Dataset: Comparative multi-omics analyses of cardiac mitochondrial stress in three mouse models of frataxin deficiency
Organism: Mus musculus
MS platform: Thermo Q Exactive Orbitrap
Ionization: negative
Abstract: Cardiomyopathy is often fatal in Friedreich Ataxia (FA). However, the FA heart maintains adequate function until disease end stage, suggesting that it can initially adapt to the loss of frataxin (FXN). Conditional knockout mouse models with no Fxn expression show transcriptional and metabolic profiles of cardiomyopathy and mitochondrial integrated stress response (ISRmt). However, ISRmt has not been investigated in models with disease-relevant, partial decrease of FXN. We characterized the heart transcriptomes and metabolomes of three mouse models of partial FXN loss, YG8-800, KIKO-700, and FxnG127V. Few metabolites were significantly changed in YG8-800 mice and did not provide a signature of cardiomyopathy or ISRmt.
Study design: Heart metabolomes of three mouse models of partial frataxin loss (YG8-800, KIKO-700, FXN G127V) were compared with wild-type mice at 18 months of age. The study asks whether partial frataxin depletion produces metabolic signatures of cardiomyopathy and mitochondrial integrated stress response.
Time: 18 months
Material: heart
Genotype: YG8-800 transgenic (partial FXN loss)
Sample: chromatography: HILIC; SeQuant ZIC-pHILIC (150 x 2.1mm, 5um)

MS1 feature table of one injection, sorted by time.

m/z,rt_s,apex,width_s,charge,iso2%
269.088,698,4.5e4,13,-,-
280.020,698,3.4e4,18,-,-
139.999,698,3.3e4,33,-,-
206.030,698,2.9e4,30,-,-
250.145,698,2.8e4,102,-,-
160.061,700,1.9e5,10,-,-
204.004,700,5.0e4,13,-,-
202.036,700,2.7e4,13,-,-
112.023,700,2.7e4,28,-,-
301.065,701,2.9e5,10,1,-
250.031,701,8.3e4,7,-,-
471.070,701,7.8e4,10,-,-
297.972,701,6.7e4,7,-,-
253.058,701,5.3e4,11,-,-
134.895,701,4.9e4,44,-,-
402.125,701,4.5e4,6,-,-
119.976,701,3.4e4,28,-,-
149.010,701,3.1e4,29,-,-
167.021,701,3.0e4,12,-,-
154.026,701,2.9e4,28,-,-
180.030,701,2.8e4,6,-,-
203.056,701,2.7e4,37,-,-
557.080,701,2.7e4,13,-,-
254.050,701,2.6e4,8,-,-
79.957,701,2.3e4,12,-,-
125.900,701,2.2e4,10,-,-
175.061,701,2.1e4,7,-,-
251.052,702,2.3e5,27,-,-
766.107,702,2.0e5,15,1,-
547.121,702,1.8e5,10,1,-
132.025,702,1.1e5,6,-,-
323.047,702,8.6e4,8,-,-
487.100,702,8.2e4,10,-,-
287.037,702,3.5e4,16,-,-
126.905,702,2.3e4,24,-,-
810.072,702,2.2e4,9,-,-
788.089,703,8.3e4,15,-,-
132.070,703,6.5e4,17,-,-
620.137,703,4.0e4,9,-,-
185.045,703,3.2e4,32,-,-
345.029,703,2.9e4,5,-,-
642.119,703,2.6e4,5,-,-
279.027,705,1.5e5,8,-,-
267.072,705,1.5e5,13,-,-
218.067,705,1.4e5,14,-,-
132.037,705,8.1e4,14,-,-
170.046,705,7.4e4,45,-,-
501.075,705,6.3e4,10,-,-
214.021,705,3.1e4,10,-,-
177.032,705,2.8e4,26,-,-
89.007,705,2.7e4,41,-,-
179.020,705,2.7e4,25,-,-
461.096,705,2.5e4,6,-,-
163.015,705,2.2e4,11,-,-
115.051,705,2.2e4,19,-,-
132.048,705,2.1e4,14,-,-
154.012,706,1.2e5,11,-,-
127.004,706,6.1e4,20,-,-
383.973,706,5.6e4,14,-,-
251.989,706,5.4e4,10,-,-
231.955,706,4.6e4,10,-,-
479.093,706,4.2e4,11,-,-
313.004,706,3.6e4,28,-,-
173.082,706,3.4e4,153,-,-
171.030,706,3.1e4,48,-,-
143.976,706,2.6e4,6,-,-
180.041,706,2.3e4,19,-,-
158.127,706,2.3e4,63,-,-
189.077,706,2.2e4,9,-,-
305.995,707,1.7e5,13,-,-
214.033,707,1.7e5,13,-,-
309.032,707,9.6e4,9,-,-
442.069,707,6.5e4,6,-,-
421.024,707,6.1e4,8,-,-
344.917,707,5.0e4,12,-,-
265.068,707,4.9e4,6,-,-
150.001,707,4.8e4,50,-,-
331.013,707,4.7e4,8,-,-
303.023,707,3.4e4,6,-,-
119.039,707,3.4e4,29,-,-
177.047,707,2.6e4,43,-,-
230.007,707,2.5e4,6,-,-
483.078,707,2.5e4,6,-,-
312.057,707,2.2e4,6,-,-
266.005,709,2.1e5,9,-,-
78.959,709,1.9e5,12,-,-
253.050,709,8.3e4,10,-,-
210.910,709,7.0e4,11,-,-
282.944,709,5.2e4,8,-,-
215.056,709,4.9e4,27,-,-
259.057,709,4.7e4,11,-,-
343.118,709,4.5e4,11,-,-
458.048,709,4.1e4,10,-,-
122.033,709,3.9e4,231,-,-
303.012,709,3.3e4,6,-,-
217.008,709,3.2e4,10,-,-
440.051,709,3.0e4,8,-,-
326.907,709,2.8e4,10,-,-
399.979,709,2.8e4,5,-,-
266.940,710,2.9e5,12,-,-
236.015,710,1.5e5,13,-,-
222.978,710,6.4e4,6,-,-
287.987,710,5.7e4,8,-,-
189.989,710,3.8e4,10,-,-
362.928,710,3.6e4,12,-,-
636.198,710,3.3e4,8,-,-
418.069,710,2.8e4,9,-,-
318.018,710,2.7e4,10,-,-
322.073,710,2.7e4,6,-,-
274.105,710,2.1e4,5,-,-
284.950,711,2.4e4,8,-,-
267.939,711,2.4e4,9,-,-
72.009,711,2.2e4,54,-,-
150.042,711,2.1e4,12,-,-
192.988,712,1.4e5,12,-,-
291.049,712,1.3e5,9,-,-
217.083,712,8.3e4,9,-,-
127.003,712,7.8e4,5,-,-
225.062,712,5.5e4,13,-,-
189.040,712,4.8e4,42,-,-
247.093,712,4.5e4,10,-,-
192.911,712,3.2e4,17,-,-
140.986,712,3.1e4,25,-,-
563.183,712,2.9e4,20,-,-
196.903,712,2.2e4,13,-,-
177.019,712,2.2e4,13,-,-
112.988,712,2.1e4,19,-,-
168.005,714,1.6e5,5,-,-
126.003,714,1.5e5,5,-,-
297.973,714,1.2e5,4,-,-
144.006,714,9.4e4,54,-,-
428.058,714,7.5e4,18,-,-
206.010,714,7.1e4,4,-,-
361.007,714,6.4e4,14,-,-
190.036,714,6.1e4,30,-,-
191.011,714,2.6e4,23,-,-
140.046,714,2.5e4,24,-,-
250.031,714,2.5e4,5,-,-
238.108,714,2.4e4,21,-,-
208.029,714,2.4e4,8,-,-
155.010,714,2.1e4,9,-,-
261.073,715,1.2e5,10,-,-
283.029,715,9.2e4,12,-,-
173.045,715,9.1e4,31,-,-
242.052,715,8.4e4,9,-,-
154.062,715,8.0e4,14,-,-
406.902,715,5.7e4,9,-,-
226.996,715,4.9e4,8,-,-
540.053,715,4.4e4,23,-,-
183.008,715,3.8e4,10,-,-
352.105,715,3.6e4,12,-,-
367.105,715,3.1e4,8,-,-
175.061,715,3.0e4,13,-,-
278.981,715,3.0e4,9,-,-
320.011,715,2.8e4,6,-,-
198.008,715,2.7e4,29,-,-
173.957,715,2.4e4,5,-,-
118.005,715,2.3e4,12,-,-
149.034,715,2.3e4,25,-,-
211.035,715,2.2e4,22,-,-
172.958,716,2.4e5,8,-,-
208.935,716,2.3e5,8,-,-
247.049,716,2.2e5,14,-,-
105.960,716,1.7e5,258,-,-
116.929,716,1.3e5,14,-,-
223.020,716,1.1e5,10,-,-
210.932,716,9.3e4,8,-,-
235.953,716,9.0e4,9,-,-
162.041,716,8.5e4,12,-,-
390.981,716,7.7e4,25,-,-
166.054,716,7.4e4,102,-,-
230.022,716,7.2e4,15,-,-
355.041,716,7.0e4,8,-,-
217.119,716,5.3e4,10,-,-
116.972,716,5.1e4,10,-,-
232.979,716,4.6e4,10,-,-
447.004,716,4.0e4,15,-,-
142.998,716,3.8e4,22,-,-
305.023,716,3.2e4,6,-,-
328.925,716,2.6e4,18,-,-
191.029,716,2.3e4,6,-,-
272.883,718,8.5e4,23,-,-
364.985,718,7.3e4,14,-,-
195.906,718,7.3e4,26,-,-
442.962,718,4.0e4,10,-,-
181.009,718,3.4e4,13,-,-
178.973,718,3.4e4,12,-,-
233.078,718,2.8e4,5,-,-
112.012,718,2.4e4,19,-,-
99.006,719,1.7e5,64,-,-
94.981,719,1.2e5,110,-,-
382.102,719,5.5e4,6,-,-
274.991,719,4.4e4,18,-,-
382.996,719,4.4e4,12,-,-
203.067,719,4.2e4,9,-,-
100.988,719,3.3e4,26,-,-
119.031,719,2.8e4,20,-,-
145.087,719,2.6e4,32,-,-
169.051,719,2.3e4,39,-,-
266.088,719,2.1e4,6,-,-
